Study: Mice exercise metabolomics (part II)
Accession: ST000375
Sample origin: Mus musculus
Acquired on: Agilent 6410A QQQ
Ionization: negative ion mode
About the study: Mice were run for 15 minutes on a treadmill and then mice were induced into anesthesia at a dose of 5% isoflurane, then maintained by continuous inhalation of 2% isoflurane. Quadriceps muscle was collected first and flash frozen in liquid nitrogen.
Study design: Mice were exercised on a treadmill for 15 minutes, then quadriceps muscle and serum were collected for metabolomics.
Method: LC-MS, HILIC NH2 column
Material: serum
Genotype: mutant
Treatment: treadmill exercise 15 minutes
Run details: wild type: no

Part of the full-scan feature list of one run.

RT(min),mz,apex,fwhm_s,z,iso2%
29.70,250.041,7.9e2,10,-,-
29.72,171.142,1.8e3,63,-,-
29.72,227.205,1.7e3,68,-,-
29.72,177.045,1.1e3,47,-,-
29.72,396.865,7.8e2,31,-,-
29.73,325.024,1.5e3,14,-,-
29.73,144.069,9.6e2,17,-,-
29.75,314.909,8.8e2,20,-,-
29.75,241.219,7.8e2,22,-,-
29.77,143.111,1.6e3,44,-,-
29.78,271.164,8.8e2,17,-,-
29.80,208.073,1.7e3,13,-,-
29.80,292.894,9.8e2,9,-,-
29.82,233.928,2.1e3,55,-,-
29.82,115.079,1.3e3,52,-,-
29.83,176.048,2.5e3,91,-,-
29.83,124.013,1.1e3,13,-,-
29.83,257.929,8.4e2,17,-,-
29.83,130.996,8.0e2,12,-,-
29.85,197.811,1.9e3,85,-,-
29.85,193.059,1.7e3,20,-,-
29.85,256.239,1.5e3,97,-,-
29.88,195.814,1.7e3,42,-,-
29.88,417.076,1.4e3,120,-,-
29.88,209.073,1.1e3,22,-,-
29.90,327.023,1.0e3,56,-,-
29.92,272.890,1.4e3,8,-,-
29.92,214.918,9.0e2,36,-,-
29.92,250.983,7.9e2,48,-,-
29.95,280.988,1.0e3,35,-,-
29.95,257.927,8.1e2,18,-,-
29.95,180.995,8.0e2,11,-,-
29.95,257.822,7.7e2,20,-,-
29.97,283.268,3.0e3,39,1,-
29.98,274.056,1.5e3,48,-,-
29.98,136.939,1.3e3,58,-,-
30.00,209.938,1.5e3,47,-,-
30.00,263.058,1.4e3,29,-,-
30.00,275.109,7.8e2,15,-,-
30.02,197.809,1.4e3,8,-,-
